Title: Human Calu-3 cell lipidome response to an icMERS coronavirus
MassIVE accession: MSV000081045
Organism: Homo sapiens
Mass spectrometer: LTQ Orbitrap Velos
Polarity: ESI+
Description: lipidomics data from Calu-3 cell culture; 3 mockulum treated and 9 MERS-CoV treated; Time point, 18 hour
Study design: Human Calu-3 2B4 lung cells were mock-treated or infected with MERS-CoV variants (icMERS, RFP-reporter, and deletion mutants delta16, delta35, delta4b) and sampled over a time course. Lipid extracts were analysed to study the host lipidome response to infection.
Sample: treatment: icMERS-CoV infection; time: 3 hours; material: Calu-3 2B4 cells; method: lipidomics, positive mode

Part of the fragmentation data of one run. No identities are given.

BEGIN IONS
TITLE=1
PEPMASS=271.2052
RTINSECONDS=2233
121.1204 16
159.0312 41
187.1054 5
213.1261 3
215.0947 100
243.2872 11
253.1976 4
254.2563 3
END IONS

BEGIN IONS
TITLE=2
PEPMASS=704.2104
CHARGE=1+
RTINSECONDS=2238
184.0232 100
223.0313 17
225.1142 15
355.1002 19
356.2483 12
357.1686 25
371.1399 42
372.1790 33
373.1329 52
429.2509 38
430.1880 32
431.1735 83
445.1671 45
446.1498 36
447.1822 89
643.6501 11
644.4348 19
653.2801 11
668.0692 11
669.2812 64
685.6399 14
686.6423 22
END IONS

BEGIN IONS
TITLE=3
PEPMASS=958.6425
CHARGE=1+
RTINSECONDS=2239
113.0295 6
116.8781 5
128.8296 6
147.0696 6
153.1464 6
215.1425 9
223.0514 15
271.2065 15
279.1145 30
322.3121 6
335.1756 15
338.3395 8
363.7652 6
390.0792 6
433.1557 10
453.1227 32
502.8189 6
509.1855 91
565.2472 17
593.3094 5
621.3096 100
669.7579 7
END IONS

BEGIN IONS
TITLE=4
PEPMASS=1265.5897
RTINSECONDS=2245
643.3657 59
644.3350 100
645.3297 58
END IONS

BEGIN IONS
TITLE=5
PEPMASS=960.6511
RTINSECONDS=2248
621.3881 42
622.3627 100
623.3465 93
END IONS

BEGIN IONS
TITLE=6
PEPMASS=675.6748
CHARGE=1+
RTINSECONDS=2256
131.9325 5
184.0732 100
185.0772 16
213.0989 6
321.3138 7
338.3408 15
344.0320 5
384.1837 5
390.3428 7
512.9440 5
531.4491 6
672.0577 6
END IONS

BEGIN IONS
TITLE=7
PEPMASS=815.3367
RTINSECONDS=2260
177.1487 3
183.9985 11
194.9320 100
437.3402 4
455.2264 3
459.3773 5
485.3751 4
505.3205 5
594.5660 5
629.7122 6
630.7014 11
634.5078 4
643.3828 12
728.9647 4
755.6983 8
771.4644 5
779.5251 5
797.2958 6
797.9455 6
END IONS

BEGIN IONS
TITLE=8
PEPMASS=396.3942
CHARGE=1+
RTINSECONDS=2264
143.0853 4
159.0804 11
175.0154 6
195.0566 3
205.0409 7
223.0518 100
239.0468 4
241.0624 26
END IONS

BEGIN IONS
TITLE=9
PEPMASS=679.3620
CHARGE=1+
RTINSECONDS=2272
184.1495 100
249.9461 15
323.2802 17
341.3907 37
401.2774 17
479.8183 26
503.7861 23
505.5544 43
511.4496 16
530.4550 15
568.3594 18
585.6974 52
597.4763 22
605.7704 18
617.5057 26
621.4742 25
623.4633 19
625.7665 48
645.5551 44
661.1860 50
661.9372 90
662.5887 94
END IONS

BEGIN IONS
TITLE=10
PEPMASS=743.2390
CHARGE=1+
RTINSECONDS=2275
184.1654 33
285.3166 10
295.2202 11
351.4009 17
356.3769 12
405.2341 98
405.9829 10
431.4354 51
433.3330 100
459.3891 100
480.5385 13
658.1584 19
683.5497 47
684.5494 33
685.4238 36
699.7295 12
700.3807 14
701.6943 12
705.5806 11
724.9129 37
725.7842 50
733.6958 12
END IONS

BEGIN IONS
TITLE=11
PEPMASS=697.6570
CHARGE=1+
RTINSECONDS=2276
309.3843 6
389.2916 5
436.0122 9
512.4633 6
518.6067 5
535.4815 6
577.5925 20
593.5579 5
599.6616 100
600.5248 10
612.5895 8
623.5016 5
635.6046 5
637.4503 9
638.4879 14
639.5663 14
642.4153 12
654.3407 10
655.3632 7
656.3353 7
679.6142 36
680.5934 30
END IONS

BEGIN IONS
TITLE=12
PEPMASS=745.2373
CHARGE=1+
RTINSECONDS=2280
183.9468 100
185.0106 15
235.1192 10
334.1850 9
405.3254 9
406.1768 9
431.2704 25
432.4529 22
434.3052 9
504.5190 11
603.7305 11
604.5553 13
647.7608 19
685.5499 29
686.5430 20
687.8474 14
689.2548 9
708.7242 10
709.7499 17
726.6367 25
727.6609 31
728.6523 16
END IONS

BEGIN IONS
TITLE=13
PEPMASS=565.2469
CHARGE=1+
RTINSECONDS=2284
215.1737 3
241.2733 4
271.1735 7
279.1384 8
335.2039 20
371.1242 3
453.2726 8
509.2939 100
547.3927 12
548.5594 3
END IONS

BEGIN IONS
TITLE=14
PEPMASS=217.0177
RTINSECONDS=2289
109.0085 8
133.0135 8
135.0034 6
155.0307 31
157.0254 100
173.1041 43
198.9224 29
200.0898 4
END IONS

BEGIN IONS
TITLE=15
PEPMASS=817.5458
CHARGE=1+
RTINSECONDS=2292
120.9663 5
147.0796 4
163.1116 17
184.0732 18
203.1436 5
219.1741 100
END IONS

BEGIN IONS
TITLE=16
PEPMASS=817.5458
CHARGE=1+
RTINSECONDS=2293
219.0887 14
433.3406 5
457.3477 5
481.3683 9
505.2657 16
575.0239 4
576.3169 100
630.7227 3
632.3445 98
687.5889 4
688.5287 10
799.6746 6
END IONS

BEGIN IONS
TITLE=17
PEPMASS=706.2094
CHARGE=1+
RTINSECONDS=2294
183.9424 100
356.6989 6
373.2399 11
391.2114 4
430.0689 6
431.2211 12
433.1939 6
447.2245 11
448.1572 12
449.1452 7
521.5242 5
545.8112 4
566.1705 5
603.7010 6
645.2754 6
646.1467 8
647.3008 19
654.7311 6
670.1424 5
671.3640 16
687.7441 12
688.6512 14
END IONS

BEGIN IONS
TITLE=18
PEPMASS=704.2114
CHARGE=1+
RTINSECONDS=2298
183.9882 100
223.0367 9
224.9692 10
355.1361 8
357.0545 17
371.1218 11
373.0653 13
429.0575 16
430.1389 17
431.1991 36
445.1570 9
447.2507 35
573.6651 7
606.6478 7
644.1208 10
645.6027 7
653.2352 8
659.6136 7
668.4761 23
669.2589 37
685.6768 25
686.5503 20
END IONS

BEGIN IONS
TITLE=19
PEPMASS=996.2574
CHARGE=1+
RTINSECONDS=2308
340.0428 19
622.2991 100
640.3840 32
856.7661 5
978.6801 5
979.4171 5
END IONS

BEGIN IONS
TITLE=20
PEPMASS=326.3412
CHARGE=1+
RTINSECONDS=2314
99.1134 14
136.9760 8
152.0737 12
175.0474 36
180.1316 13
186.1362 10
213.1898 6
214.9461 10
251.0044 93
256.2389 7
262.3251 15
266.2262 30
266.9192 7
268.3333 16
271.2554 7
282.0795 7
284.1517 30
290.2923 7
291.2473 21
298.1450 8
308.3577 100
309.2964 35
END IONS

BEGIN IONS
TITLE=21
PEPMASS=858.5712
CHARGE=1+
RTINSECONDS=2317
184.1099 18
207.0990 13
265.3192 14
527.1931 16
534.5594 23
618.4119 24
659.7187 13
673.6656 75
688.8283 23
693.6450 11
717.6924 17
725.5825 13
739.1270 16
769.7040 16
771.5526 100
773.6367 27
799.6624 28
821.9307 13
825.4978 12
840.8657 15
841.7859 17
849.6886 19
END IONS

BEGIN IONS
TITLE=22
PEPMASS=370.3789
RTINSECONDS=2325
116.9678 11
128.9530 4
195.0358 100
268.9496 6
310.9963 5
329.0061 10
352.3571 43
END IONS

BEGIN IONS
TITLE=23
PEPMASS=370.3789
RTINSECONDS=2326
328.9704 6
335.3087 3
352.3484 100
353.2447 11
355.0320 51
362.0608 3
END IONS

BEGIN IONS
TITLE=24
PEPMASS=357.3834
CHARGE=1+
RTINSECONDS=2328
103.9600 19
128.9530 49
147.1045 19
165.9677 22
223.9671 20
268.9965 62
287.0062 100
301.2556 20
312.3336 22
339.3451 96
340.3253 29
END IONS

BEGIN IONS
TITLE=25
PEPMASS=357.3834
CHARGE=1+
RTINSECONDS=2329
111.0798 7
113.1230 8
120.9859 3
197.0639 6
204.1747 5
247.1176 4
269.1133 5
276.2316 6
287.1656 7
294.2482 4
301.1577 7
302.2993 4
309.2550 3
311.2671 19
312.3881 100
313.2762 6
315.1956 5
321.2645 4
322.2815 9
327.2535 4
339.2095 47
348.8572 17
END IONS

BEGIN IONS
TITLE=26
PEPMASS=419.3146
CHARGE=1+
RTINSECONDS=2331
71.0613 9
85.0443 23
113.0623 6
127.0310 80
141.0452 8
148.9405 16
261.0517 10
275.0626 100
289.1180 10
293.1364 50
307.1647 4
401.4224 3
END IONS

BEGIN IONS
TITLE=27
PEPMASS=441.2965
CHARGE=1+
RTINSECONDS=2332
111.8852 5
170.9868 11
191.2216 4
207.0613 6
217.1484 4
283.2317 9
301.2318 5
307.1895 7
313.3102 10
315.2582 100
316.2931 9
329.3091 9
335.3440 6
355.8801 6
381.3262 28
383.3290 10
395.4226 4
399.3339 4
405.4569 11
422.6913 7
423.4353 51
424.4592 25
END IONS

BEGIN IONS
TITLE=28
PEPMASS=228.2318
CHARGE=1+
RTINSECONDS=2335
88.0619 30
95.0702 5
100.0616 35
101.9796 7
128.0322 49
135.1608 13
153.1146 15
168.1716 78
175.2280 28
182.1497 6
193.1282 29
210.2311 100
213.0323 8
END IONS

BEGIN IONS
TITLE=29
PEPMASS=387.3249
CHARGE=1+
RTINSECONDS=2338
133.0902 4
139.0578 4
163.9977 5
173.0776 11
195.1805 4
201.0280 100
202.2185 9
206.0178 3
213.1397 5
215.1665 4
233.0435 4
313.2457 9
324.3862 3
327.2491 8
351.3597 5
369.3209 67
370.3026 13
377.1850 3
END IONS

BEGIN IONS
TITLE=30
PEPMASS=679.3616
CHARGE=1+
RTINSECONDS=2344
184.0086 36
184.9134 13
261.0244 23
334.3885 11
342.1013 12
406.2047 17
453.5162 18
465.9487 15
483.3836 16
490.6796 14
534.3149 12
581.5393 14
591.5768 15
616.2706 23
619.8550 30
623.4112 14
635.5914 26
637.4465 14
644.6071 16
660.6657 19
661.6946 59
662.7173 100
END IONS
